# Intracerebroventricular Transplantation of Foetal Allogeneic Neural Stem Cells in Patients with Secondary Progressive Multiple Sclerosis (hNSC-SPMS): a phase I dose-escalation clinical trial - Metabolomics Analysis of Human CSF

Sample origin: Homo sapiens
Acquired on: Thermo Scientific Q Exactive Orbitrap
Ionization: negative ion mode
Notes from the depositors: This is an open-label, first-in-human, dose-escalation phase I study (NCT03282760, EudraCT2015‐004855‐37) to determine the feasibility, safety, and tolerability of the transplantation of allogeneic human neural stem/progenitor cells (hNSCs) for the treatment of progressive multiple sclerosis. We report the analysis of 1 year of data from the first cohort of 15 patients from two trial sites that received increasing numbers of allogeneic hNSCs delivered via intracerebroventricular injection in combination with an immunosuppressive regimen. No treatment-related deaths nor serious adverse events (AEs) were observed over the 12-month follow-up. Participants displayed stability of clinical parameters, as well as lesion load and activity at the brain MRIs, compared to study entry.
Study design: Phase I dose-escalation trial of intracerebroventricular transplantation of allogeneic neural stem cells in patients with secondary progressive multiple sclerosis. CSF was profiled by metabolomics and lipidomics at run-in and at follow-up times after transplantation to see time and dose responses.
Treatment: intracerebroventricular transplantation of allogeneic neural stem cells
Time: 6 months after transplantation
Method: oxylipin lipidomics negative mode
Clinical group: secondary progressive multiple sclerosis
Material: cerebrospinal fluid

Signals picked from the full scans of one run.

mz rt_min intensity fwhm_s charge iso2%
565.0157 5.56 2.3e4 4 - -
761.1327 5.57 2.7e5 3 1 53
490.9963 5.57 2.7e5 2 1 28
557.0598 5.57 2.1e5 3 1 56
734.0962 5.57 1.4e5 2 1 47
446.0853 5.57 1.0e5 3 - -
611.1150 5.57 8.0e4 3 1 33
755.1332 5.57 5.5e4 2 1 36
457.3172 5.57 5.0e4 2 - -
641.1072 5.57 4.6e4 3 1 35
654.0894 5.57 4.5e4 1 - -
672.9160 5.57 3.6e4 2 - -
525.0789 5.57 3.0e4 3 - -
163.0605 5.57 2.9e4 2 - -
748.1464 5.57 2.6e4 2 1 -
770.1328 5.57 2.5e4 2 - -
628.0558 5.57 2.2e4 2 - -
589.0705 5.57 2.2e4 2 - -
759.1151 5.57 4.9e4 3 1 -
775.1475 5.57 4.1e4 3 1 75
657.0472 5.58 1.0e5 3 1 43
729.0861 5.58 3.9e4 2 1 -
127.0373 5.58 2.1e4 2 - -
519.1031 5.59 6.4e4 2 1 -
213.1492 5.59 5.6e4 17 - -
157.0861 5.59 4.5e4 17 - -
747.0958 5.59 2.1e4 1 - -
625.1303 5.59 2.0e4 4 - -
375.0246 5.59 3.2e5 3 1 16
473.2821 5.59 1.8e5 4 1 -
573.0904 5.59 1.1e5 2 - -
523.0617 5.59 1.0e5 2 1 -
421.0300 5.59 9.8e4 2 1 -
627.1463 5.59 9.7e4 2 1 29
139.0059 5.59 9.5e4 6 - -
451.0587 5.59 9.3e4 3 - -
407.2652 5.59 8.7e4 2 - -
583.1197 5.59 7.8e4 2 1 44
667.5335 5.59 7.5e4 2 1 -
302.9849 5.59 7.5e4 4 - -
429.1954 5.59 7.3e4 2 1 -
515.0516 5.59 7.2e4 2 1 -
575.0883 5.59 7.1e4 2 1 -
463.2342 5.59 6.5e4 17 - -
585.5102 5.59 5.7e4 2 - -
227.2013 5.59 5.5e4 2 - -
474.1920 5.59 5.2e4 2 - -
727.0848 5.59 4.5e4 1 - -
199.1334 5.59 4.2e4 11 - -
600.1097 5.59 4.1e4 2 - -
565.1090 5.59 3.8e4 2 - -
418.9592 5.59 3.5e4 3 - -
511.0069 5.59 3.3e4 2 - -
469.1610 5.59 3.2e4 1 - -
397.2362 5.59 2.5e4 2 - -
201.1127 5.59 2.2e4 12 - -
509.0100 5.60 9.6e4 2 - -
383.1024 5.60 3.7e4 1 - -
473.1597 5.60 2.8e4 2 - -
100.9322 5.61 3.3e5 5 - -
112.9843 5.61 2.8e5 6 - -
253.2170 5.61 1.4e5 2 - -
303.2331 5.62 1.5e5 2 - -
323.2206 5.62 9.3e4 4 - -
281.2487 5.62 5.7e4 3 - -
120.8255 5.62 2.4e5 3 - -
460.8382 5.62 2.0e5 2 - -
115.4046 5.62 2.0e5 3 - -
208.9756 5.62 1.6e5 3 - -
461.3871 5.62 1.6e5 2 - -
159.9746 5.62 1.3e5 5 - -
120.9417 5.62 9.7e4 3 - -
462.3886 5.62 8.4e4 2 - -
579.1802 5.62 8.3e4 4 - -
355.0309 5.62 6.7e4 3 - -
351.2517 5.62 5.2e4 4 - -
565.1646 5.63 3.3e5 4 - -
281.0158 5.63 2.6e5 3 - -
431.1237 5.63 2.2e5 2 - -
549.1309 5.63 2.1e5 4 - -
537.1327 5.63 2.0e5 4 - -
550.1313 5.63 1.4e5 4 - -
338.9890 5.63 1.3e5 3 - -
283.9941 5.63 1.1e5 3 - -
375.0589 5.63 1.1e5 2 - -
120.9595 5.63 8.7e4 3 - -
301.0056 5.63 8.6e4 3 - -
301.0231 5.63 3.3e5 3 - -
639.1273 5.63 2.2e5 3 - -
566.1636 5.63 2.1e5 4 - -
529.1040 5.63 2.0e5 4 - -
393.0702 5.63 1.7e5 3 - -
635.0549 5.63 1.5e5 2 - -
653.0885 5.63 1.4e5 3 - -
241.2170 5.63 8.6e4 3 - -
339.0019 5.64 2.4e5 3 - -
633.0570 5.64 1.8e5 2 - -
449.0446 5.65 2.2e5 2 - -
491.0907 5.65 1.3e5 1 - -
495.0481 5.65 1.1e5 2 - -
126.9062 5.65 4.4e4 2 - -
103.0384 5.66 4.9e4 2 - -
367.2641 5.67 6.6e4 3 - -
725.0864 5.68 2.0e5 2 1 84
707.0758 5.68 3.2e5 2 1 96
167.0192 5.68 2.8e5 2 - -
136.0467 5.68 2.1e5 2 - -
391.2524 5.68 1.9e5 2 - -
211.0457 5.68 1.9e5 2 - -
164.8180 5.68 1.8e5 3 - -
509.0102 5.68 1.8e5 1 1 27
745.1173 5.68 1.4e5 3 - -
717.1060 5.68 1.4e5 2 - -
243.0531 5.68 1.3e5 2 - -
357.0140 5.68 1.2e5 2 - -
718.1059 5.68 1.2e5 2 - -
734.0953 5.68 1.1e5 1 1 -
583.0281 5.68 1.1e5 2 1 -
761.1324 5.68 1.0e5 2 - -
490.9981 5.68 1.0e5 2 - -
133.0678 5.68 1.0e5 2 - -
227.0218 5.68 9.8e4 2 - -
169.0336 5.68 9.5e4 2 - -
241.0387 5.68 9.1e4 2 - -
312.1721 5.68 6.8e4 3 - -
238.6724 5.68 5.7e4 3 - -
222.6795 5.68 5.7e4 2 - -
432.0319 5.68 5.3e4 2 - -
379.2689 5.68 4.6e4 3 - -
300.0431 5.69 3.0e5 2 - -
315.0576 5.69 3.0e5 2 1 -
581.0503 5.69 2.8e5 2 1 -
285.0649 5.69 2.5e5 2 - -
672.1482 5.69 2.0e5 2 1 31
210.0658 5.69 1.3e5 2 - -
150.9878 5.69 1.0e5 2 - -
499.3638 5.69 9.6e4 1 - -
747.1177 5.69 7.9e4 3 - -
191.0190 5.69 4.8e4 3 - -
313.6576 5.69 2.3e5 2 1 -
165.2610 5.69 2.2e5 4 - -
312.4972 5.69 1.4e5 2 - -
239.4449 5.69 6.6e4 4 - -
223.3758 5.69 6.1e4 4 - -
378.2762 5.70 5.3e4 4 - -
702.1858 5.71 3.9e4 1 - -
781.0949 5.71 3.5e4 2 - -
131.0351 5.71 4.4e4 1 - -
511.2334 5.71 2.3e4 3 - -
156.8939 5.71 2.1e4 3 - -
148.8204 5.72 2.0e4 1 - -
475.1317 5.73 2.6e5 2 1 26
521.1371 5.73 1.6e5 2 1 26
523.0619 5.73 2.8e4 3 - -
613.0762 5.73 1.2e5 2 1 39
433.0292 5.73 2.5e4 5 - -
795.1479 5.74 1.8e5 2 1 75
785.0545 5.74 8.5e4 3 1 83
153.1023 5.74 2.3e4 3 - -
659.0272 5.75 2.0e5 2 1 51
669.1208 5.75 1.2e5 2 - -
670.1218 5.75 8.8e4 2 - -
735.0634 5.75 5.4e4 5 - -
641.0144 5.75 4.3e4 6 - -
631.0794 5.75 2.2e4 1 - -
597.0804 5.75 1.6e5 2 1 43
701.1662 5.76 2.4e5 3 1 33
589.0703 5.76 1.2e5 2 1 34
771.1157 5.76 1.2e5 2 1 35
695.1661 5.76 1.0e5 3 - -
477.3435 5.76 5.3e4 3 - -
414.9976 5.76 4.9e4 3 - -
715.1822 5.76 4.0e4 3 - -
393.0170 5.76 3.7e4 1 - -
696.1471 5.77 1.8e5 4 1 51
465.0564 5.77 1.6e5 2 - -
423.0094 5.77 1.6e5 2 1 -
347.0113 5.77 1.4e5 3 1 -
539.0928 5.77 1.3e5 3 1 22
571.1113 5.77 1.2e5 2 1 50
304.9644 5.77 1.1e5 3 - -
699.1490 5.77 1.0e5 3 1 -
710.1655 5.77 8.9e4 2 1 26
519.8377 5.77 8.6e4 2 - -
463.0957 5.77 8.5e4 2 1 -
522.3211 5.77 7.6e4 2 - -
681.1509 5.77 6.1e4 3 - -
682.1511 5.77 5.3e4 4 - -
389.0584 5.77 4.8e4 3 - -
739.1918 5.77 4.4e4 3 - -
274.9718 5.77 4.2e4 2 - -
301.0056 5.77 3.9e4 4 - -
232.9243 5.77 3.5e4 1 - -
680.1550 5.77 3.3e4 3 - -
453.0375 5.77 3.3e4 2 - -
643.0128 5.77 3.0e4 4 - -
625.1670 5.77 2.9e4 2 - -
743.1736 5.77 2.6e4 2 - -
350.9697 5.77 2.5e4 2 - -
134.0348 5.77 1.8e5 4 - -
415.0925 5.77 5.6e4 2 - -
701.0743 5.77 4.2e4 4 - -
156.9800 5.77 3.0e4 7 - -
713.1651 5.77 2.3e4 3 - -
137.0264 5.78 7.3e4 3 - -
167.0192 5.78 6.7e4 4 - -
642.0160 5.78 4.4e4 4 - -
136.0141 5.78 2.9e4 3 - -
224.0313 5.79 2.4e5 3 - -
723.1457 5.79 1.0e5 2 - -
210.0658 5.79 7.1e4 4 - -
746.1688 5.79 6.7e4 2 1 -
773.2055 5.79 6.1e4 3 1 -
150.9878 5.79 4.5e4 4 - -
587.5080 5.79 4.3e4 2 - -
466.0568 5.79 4.0e4 2 - -
379.2689 5.79 3.2e4 4 - -
491.3595 5.79 3.1e4 10 - -
126.0184 5.79 2.6e4 4 - -
641.1070 5.79 3.4e5 5 1 43
581.0493 5.79 3.2e5 4 - -
734.0961 5.79 2.3e5 2 1 44
164.8181 5.79 1.3e5 1 - -
758.1154 5.79 6.5e4 2 1 -
757.1155 5.79 6.3e4 2 - -
599.0603 5.79 4.4e4 5 - -
433.0118 5.79 3.9e4 3 - -
754.1916 5.79 3.6e4 2 - -
705.1413 5.79 3.0e4 2 - -
756.1149 5.80 6.7e4 2 - -
169.0336 5.80 3.7e4 3 - -
255.2328 5.80 3.3e5 2 1 -
490.9968 5.80 1.7e5 5 1 29
583.0469 5.80 1.3e5 4 1 21
447.0644 5.80 1.3e5 4 1 29
323.2205 5.80 3.1e4 2 - -
520.1040 5.81 1.9e5 2 - -
357.0140 5.81 1.3e5 3 1 -
403.3065 5.81 6.3e4 2 - -
283.2644 5.81 5.4e4 2 - -
645.1038 5.81 2.6e4 3 - -
148.0393 5.81 2.4e4 3 - -
237.1243 5.81 2.0e4 5 - -
667.1418 5.82 3.3e5 2 1 -
685.1521 5.82 2.2e5 2 1 56
793.1694 5.82 1.8e5 2 1 77
721.1263 5.82 1.3e5 2 1 83
655.0676 5.82 1.3e5 3 - -
725.1254 5.82 4.9e4 1 - -
227.0218 5.82 4.7e4 4 - -
206.9963 5.82 3.9e4 3 - -
732.1228 5.82 3.9e4 2 - -
600.0604 5.82 2.5e4 2 - -
797.1272 5.82 1.9e5 2 1 69
582.0500 5.82 1.5e5 5 - -
715.1262 5.82 1.4e5 3 1 -
761.1503 5.82 1.3e5 2 1 61
165.2613 5.82 1.1e5 2 - -
223.3759 5.82 8.8e4 2 - -
239.4453 5.82 7.7e4 2 - -
283.0860 5.82 7.5e4 5 - -
222.6788 5.82 7.1e4 5 - -
238.6719 5.82 6.5e4 4 - -
581.1050 5.83 7.8e4 2 - -
625.1489 5.84 2.5e5 2 1 39
579.0700 5.84 2.3e5 3 1 30
656.0669 5.84 7.0e4 3 - -
657.0664 5.84 5.7e4 4 - -
565.0163 5.84 5.4e4 5 - -
191.0568 5.84 2.3e4 4 - -
657.1588 5.85 1.9e5 20 1 -
714.0564 5.85 3.1e4 3 - -
686.1166 5.85 3.3e5 2 1 29
521.1010 5.85 1.0e5 2 - -
713.0556 5.85 4.0e4 3 - -
729.0873 5.85 2.5e4 3 - -
126.0184 5.86 2.5e4 5 - -
123.0381 5.86 2.1e4 3 - -
203.0569 5.87 2.3e4 2 - -
162.0550 5.87 2.2e4 5 - -
779.1164 5.88 1.9e5 3 1 98
146.0543 5.88 3.2e4 3 - -
283.2644 5.88 1.0e5 4 - -
127.0137 5.88 2.3e4 5 - -
773.2063 5.89 6.2e4 3 - -
766.2094 5.89 5.1e4 3 - -
171.0555 5.89 2.3e4 4 - -
294.1461 5.89 2.2e4 2 - -
719.1497 5.89 2.0e5 4 1 76
767.2086 5.89 5.4e4 2 - -
769.1861 5.89 3.4e4 2 - -
579.1615 5.89 2.6e4 2 - -
141.0296 5.89 2.3e4 10 - -
492.0909 5.89 2.2e4 1 - -
285.0651 5.89 2.1e4 5 - -
417.0716 5.89 2.0e4 3 - -
653.0868 5.90 3.4e5 5 1 40
567.0886 5.90 3.1e5 2 1 30
752.1945 5.90 9.0e4 2 1 60
563.1297 5.90 7.8e4 2 1 -
768.1895 5.90 3.4e4 2 - -
127.0389 5.90 2.5e4 3 - -
713.1471 5.91 4.5e4 2 - -
727.1096 5.91 4.3e4 7 1 -
771.1882 5.91 2.4e4 2 - -
153.0295 5.91 2.0e4 5 - -
659.1575 5.91 2.9e4 16 - -
174.0414 5.91 2.1e4 5 - -
122.0711 5.91 2.0e4 3 - -
449.3127 5.92 4.1e4 5 - -
669.1436 5.92 3.4e4 3 - -
594.6338 5.92 2.8e4 2 - -
107.0431 5.92 2.4e4 3 - -
747.1696 5.92 2.2e4 2 - -
147.0382 5.92 2.2e4 6 - -
220.0723 5.93 2.2e4 8 - -
140.0453 5.96 2.9e4 26 - -
767.5325 5.96 3.7e4 2 - -
208.0974 5.96 2.3e4 3 - -
265.1559 5.96 2.1e4 3 - -
491.3595 5.97 6.5e4 5 - -
202.0729 5.97 2.3e4 10 - -
781.5481 5.98 4.1e4 2 - -
196.0721 5.98 2.3e4 13 - -
795.5638 5.99 5.4e4 3 1 -
769.5480 5.99 3.9e4 2 - -
473.4000 5.99 3.3e4 2 - -
200.0461 5.99 2.4e4 7 - -
189.0410 5.99 2.1e4 2 - -
120.0272 5.99 2.1e4 3 - -
161.0586 5.99 2.1e4 4 - -
263.1514 5.99 2.0e4 7 - -
233.0929 6.00 2.2e4 4 - -
127.0390 6.01 2.5e4 34 - -
174.0412 6.01 2.4e4 7 - -
205.0614 6.01 2.1e4 9 - -
163.0697 6.01 2.1e4 6 - -
170.1178 6.02 2.5e4 26 - -
208.0974 6.02 2.5e4 35 - -
185.0713 6.02 2.1e4 9 - -
618.4776 6.03 5.7e4 4 1 -
201.0664 6.03 2.1e4 5 - -
141.0547 6.03 2.0e4 2 - -
267.1353 6.04 2.1e4 5 - -
223.1198 6.05 2.8e4 9 - -
214.0617 6.05 2.1e4 11 - -
591.4630 6.05 2.0e4 2 - -
179.0454 6.06 2.5e4 19 - -
265.1558 6.07 2.6e4 11 - -
272.1506 6.07 2.2e4 7 - -
176.0710 6.07 2.1e4 6 - -
155.0897 6.07 2.1e4 2 - -
151.0613 6.07 2.8e4 27 - -
114.0741 6.07 2.2e4 3 - -
224.1287 6.07 2.2e4 2 - -
154.0275 6.08 1.9e4 5 - -
210.0662 6.09 2.5e4 26 - -
211.0728 6.09 2.5e4 9 - -
172.0382 6.09 2.2e4 3 - -
160.0700 6.09 2.1e4 3 - -
156.0194 6.10 2.7e4 8 - -
145.0586 6.10 2.5e4 2 - -
122.0110 6.11 2.1e4 32 - -
193.0725 6.11 2.0e4 7 - -
256.1302 6.12 2.4e4 15 - -
159.0400 6.12 2.1e4 3 - -
116.9273 6.12 2.1e4 6 - -
143.0815 6.12 2.0e4 5 - -
163.0697 6.14 2.3e4 9 - -
226.1194 6.14 2.2e4 12 - -
159.0191 6.15 2.6e4 52 - -
143.0478 6.15 2.4e4 4 - -
233.1292 6.15 2.2e4 4 - -
205.0613 6.16 2.4e4 16 - -
263.1403 6.16 2.3e4 3 - -
112.0755 6.16 2.4e4 6 - -
258.1355 6.16 2.4e4 9 - -
673.0985 6.16 2.3e4 3 - -
114.0741 6.16 2.1e4 4 - -
157.0861 6.16 2.0e4 13 - -
186.0414 6.16 2.0e4 11 - -
196.0510 6.16 2.0e4 7 - -
201.0664 6.17 2.1e4 35 - -
136.0757 6.17 2.0e4 4 - -
120.0079 6.17 1.9e4 8 - -
223.1198 6.18 2.5e4 11 - -
267.1353 6.19 2.3e4 6 - -
141.0547 6.19 2.0e4 5 - -
210.1243 6.20 2.5e4 17 - -
224.1288 6.20 2.2e4 7 - -
231.1136 6.20 2.1e4 3 - -
155.0897 6.20 2.1e4 11 - -
226.1084 6.20 2.4e4 36 - -
238.1195 6.20 2.3e4 19 - -
185.0713 6.20 2.3e4 14 - -
176.0710 6.20 2.2e4 8 - -
166.0693 6.20 2.2e4 13 - -
224.0935 6.20 2.0e4 9 - -
225.1604 6.20 2.0e4 5 - -
154.0275 6.21 2.5e4 4 - -
